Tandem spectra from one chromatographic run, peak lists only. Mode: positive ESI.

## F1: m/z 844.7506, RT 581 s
261.2210;5 262.2252;4 520.4399;6 521.4479;7 544.4454;10 545.4518;31 546.4601;62 547.4655;82 548.4755;54 549.4785;75 571.4713;8 572.4754;23 573.4797;31 574.4927;6 575.4974;8 597.4913;10 598.4893;44 599.4939;64 600.5078;16 601.5092;23 626.5183;7 627.5236;9 786.6019;6 809.6943;14 827.7036;100

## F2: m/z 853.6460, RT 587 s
771.6431;100 818.6545;8

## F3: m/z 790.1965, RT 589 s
184.0770;90 489.3793;19 493.4169;9 495.4301;19 517.4198;44 545.4539;30 551.5045;100 551.5309;10 605.5378;21

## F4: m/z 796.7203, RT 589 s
184.0711;1 493.4217;1 494.4269;2 495.4369;5 496.4366;6 497.4464;10 498.4486;10 499.4533;5 519.4420;2 520.4405;3 521.4456;8 522.4481;11 523.4548;9 524.4600;2 525.4663;1 547.4668;1 548.4583;1 549.4785;3 550.4791;4 551.4908;2 552.4965;1 553.4946;1 575.5037;2 576.5060;2 577.5104;7 578.5126;10 579.5138;9 580.5146;1 580.5351;1 778.7544;1 779.6929;1 792.7118;1 796.7191;100

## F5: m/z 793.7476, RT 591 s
491.4085;5 492.4129;9 493.4250;17 494.4286;28 495.4415;61 496.4446;97 519.4409;53 520.4444;100 521.4548;15 522.4594;26 523.4716;6 524.4758;13 547.4720;13 548.4752;30 549.4867;6 550.4911;16 575.5039;29 576.5067;93 577.5156;9 578.5211;25 604.5363;13 776.6775;7

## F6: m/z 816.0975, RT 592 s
125.0013;9 184.0736;100 185.0760;9 495.4286;11 495.4521;7 496.4377;26 520.4517;17 548.4890;8 575.4834;4 576.4974;24 576.5250;12 577.5244;12

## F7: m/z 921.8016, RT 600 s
203.1807;4 285.2204;5 287.2362;6 311.2388;9 337.2763;8 339.2889;13 340.2934;7 573.4875;8 574.4887;16 575.5031;62 576.5070;100 599.5027;39 600.5060;80 601.5184;29 602.5211;72 620.5284;5 621.4878;20 622.4896;47 623.5015;24 624.5060;42 625.5198;15 626.5231;32 647.5014;7 648.5052;17 649.5172;8 650.5221;22 886.7369;8 904.7456;91 918.8176;6

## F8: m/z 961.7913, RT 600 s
59.0634;3 799.6785;4 800.6794;2 876.7101;29 901.6774;2 901.7250;14 903.7311;10 926.7905;3 944.7902;2 944.8228;2 961.7939;100

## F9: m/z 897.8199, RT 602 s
261.2218;6 337.2743;4 339.2889;5 574.4908;5 575.5027;9 576.5065;15 597.4866;35 598.4899;65 599.5024;53 600.5056;95 601.5179;45 602.5211;82 603.5338;4 604.5374;7 623.5020;6 624.5049;15 626.5200;8 862.7346;13 880.7450;100

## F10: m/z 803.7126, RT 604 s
184.0736;1 265.2495;2 521.4548;22 523.4722;17 547.4739;16 549.4838;11 575.5014;11 577.5214;6 603.5347;9 785.7012;7 799.6741;1 803.7064;100

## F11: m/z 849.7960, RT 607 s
547.4705;8 548.4756;34 549.4794;71 550.4868;96 551.4937;100 552.4966;72 573.4866;6 574.4909;33 575.4944;70 576.5007;82 577.5092;60 578.5120;51 601.5187;5 602.5214;25 603.5250;56 604.5286;55 814.7289;6 832.7355;37 847.0460;4

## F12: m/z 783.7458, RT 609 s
184.0731;20 481.4257;17 482.4292;24 495.4401;30 496.4452;52 509.4561;58 510.4598;100 523.4687;31 524.4734;62 537.4852;24 538.4912;54 552.5101;5 565.5222;20 566.5236;68 580.5433;9 594.5613;5

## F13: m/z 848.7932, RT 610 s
313.2729;4 547.4705;11 548.4748;21 549.4825;37 550.4915;41 551.4973;58 552.5078;34 553.5103;37 573.4851;22 574.4914;71 575.4958;100 576.5076;31 577.5104;38 578.5210;10 579.5237;12 601.5190;5 602.5240;14 603.5245;23 605.5399;5 813.7259;9 831.7335;30

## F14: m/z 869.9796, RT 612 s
88.1166;63 89.1158;17 90.1197;18 113.0980;10 201.1700;13 265.2672;90 523.4765;63 549.4888;22 551.5221;43 572.5714;44 576.5161;22 577.5196;100 591.5321;34 596.4873;23 598.5815;23 598.6125;23 599.4935;23 599.5298;34 770.7369;13 782.5670;78 852.7212;54 852.8181;40

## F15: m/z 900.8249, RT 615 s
339.2888;6 340.2934;5 550.4903;6 551.4946;6 575.4993;10 576.5037;19 577.5127;24 578.5212;21 579.5255;20 598.4886;9 599.5000;28 600.5062;60 601.5123;86 602.5215;49 603.5276;75 604.5364;45 605.5392;50 625.5196;7 626.5215;27 627.5255;37 628.5359;4 629.5414;6 865.7486;15 883.7652;100

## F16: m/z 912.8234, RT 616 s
262.2532;6 563.4996;6 564.5033;6 565.5150;9 567.5298;9 571.4575;6 587.4935;6 589.5186;13 590.5214;18 591.5264;20 592.5384;14 593.5407;8 599.5036;21 601.5134;11 603.5316;9 607.8528;7 608.8594;8 609.8592;7 611.8853;6 612.8892;8 613.5161;20 613.8813;6 614.6216;6 615.5347;51 617.5419;7 625.5201;13 627.5242;12 629.5986;6 630.6181;23 632.6308;35 827.7137;100 830.7179;15 854.7266;10 868.7039;7 894.8494;75 895.7717;40

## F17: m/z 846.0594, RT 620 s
88.1181;5 184.0764;7 521.4540;47 523.4891;94 548.4768;6 548.5758;51 549.4819;100 551.4789;19 551.5005;13 551.5170;6 577.5262;13 605.5475;13 758.5909;15 827.8828;24 828.8191;63 828.8455;24

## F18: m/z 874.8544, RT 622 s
263.2368;12 265.2525;5 313.2738;7 339.2896;6 573.4871;6 575.4996;95 577.5151;92 601.5154;100 603.5284;29 839.7474;8 857.7560;46 871.9916;5

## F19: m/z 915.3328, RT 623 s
609.8667;10 610.8721;67 611.8790;70 612.8849;51 613.8920;23 614.8956;3 915.3311;100

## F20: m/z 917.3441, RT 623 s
611.8795;23 612.8842;100 613.8905;75 614.8961;15 917.3439;95

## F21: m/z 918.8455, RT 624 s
612.8857;10 613.8919;100 614.8970;23 918.8482;28

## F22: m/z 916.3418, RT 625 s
610.8705;6 611.8777;54 612.8842;49 613.8904;19 614.8939;2 916.3380;100

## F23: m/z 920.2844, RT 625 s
613.8904;30 614.8939;71 615.8967;100 616.8998;5

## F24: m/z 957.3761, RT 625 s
74.0979;20 83.0862;9 100.1114;100 101.1121;11

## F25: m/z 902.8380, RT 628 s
339.2901;5 340.2932;5 551.5007;5 552.5054;13 553.5085;10 573.4817;4 576.5043;4 577.5151;23 578.5223;49 579.5252;48 599.5036;9 600.5046;31 601.5127;57 602.5212;74 603.5269;100 604.5369;58 605.5419;74 606.5536;24 607.5563;29 627.5327;9 628.5372;38 629.5413;54 867.7610;17 884.8680;7 885.7805;76 899.9193;5

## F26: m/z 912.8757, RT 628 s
262.2522;5 264.2680;16 287.2378;8 565.5168;14 591.5327;77 593.5505;5 599.5060;5 611.5021;6 612.6060;4 613.5152;19 614.6222;15 615.5325;8 625.5202;18 627.5378;5 628.6033;6 630.6168;34 632.6346;27 639.5359;6 830.7201;25 894.8597;100 895.7709;21

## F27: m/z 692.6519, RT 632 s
369.3513;42 370.3538;100 371.3577;63

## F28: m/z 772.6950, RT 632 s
83.0884;3 100.1123;35 184.0714;4 343.1980;2 344.1982;4 772.6942;100

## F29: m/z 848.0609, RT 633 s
548.5823;73 549.4741;32 550.4880;100 551.4819;9 551.5120;100 574.4813;88 575.4740;37 575.5027;19 576.5065;65 577.5175;47 830.8177;33 830.8427;73

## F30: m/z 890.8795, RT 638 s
577.5181;14 589.5177;6 591.5330;100 603.5337;62 617.5495;17 873.7865;5

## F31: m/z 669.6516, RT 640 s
369.3505;23 370.3546;82 371.3575;100 372.3613;47

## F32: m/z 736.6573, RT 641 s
70.0673;2 88.0771;27 88.1137;14 116.1412;4 179.0003;3 369.3516;2 431.2920;5 683.5854;2 701.3943;2 701.5729;6 701.5979;1 736.6618;100

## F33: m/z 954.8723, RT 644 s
297.2581;5 315.2680;11 339.2903;4 341.3051;5 579.5318;10 599.5040;4 603.5350;7 605.5483;96 607.5654;6 625.5181;6 627.5328;9 629.5430;4 631.5627;20 633.5767;12 653.5475;91 655.5641;74 657.5767;13 659.5970;7 681.5766;13 853.7878;5 919.8116;6 937.8154;100

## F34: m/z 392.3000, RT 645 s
71.0879;4 149.0234;100 150.0269;56 167.0329;13 168.0368;6 280.1624;10 296.9142;6 314.9276;7

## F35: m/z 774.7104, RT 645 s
83.0876;4 100.1136;33 184.0740;19 345.2174;7 346.2254;2 369.3493;6 774.7040;100

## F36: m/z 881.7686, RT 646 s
551.4998;5 552.5070;9 577.5179;10 578.5214;46 579.5257;91 580.5311;100 581.5397;72 582.5435;54 605.5474;9 606.5521;40 607.5565;92 608.5599;99

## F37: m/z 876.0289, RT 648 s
574.5793;4 575.5023;51 576.5070;99 577.5159;49 578.5236;90 601.5165;50 602.5220;100 602.6108;5 603.5176;6 604.5365;17 788.5850;4 858.7474;18 858.7797;5 858.8625;5 872.9639;5

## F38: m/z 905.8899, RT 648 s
575.5012;5 576.5055;9 578.5211;6 603.5322;60 604.5356;86 605.5485;100 606.5502;88 607.5646;19 608.5673;37 631.5639;7 632.5668;17 888.8059;8

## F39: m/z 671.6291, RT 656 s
303.2288;15 369.3508;23 370.3551;78 371.3593;100 372.3615;47

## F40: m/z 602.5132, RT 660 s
88.0775;2 88.1135;37 252.2752;2 284.9700;2 542.2778;2 602.5164;100

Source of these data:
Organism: Homo sapiens
Clinical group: healthy control
Material: plasma
Method: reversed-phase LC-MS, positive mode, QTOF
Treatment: peak exercise
Title: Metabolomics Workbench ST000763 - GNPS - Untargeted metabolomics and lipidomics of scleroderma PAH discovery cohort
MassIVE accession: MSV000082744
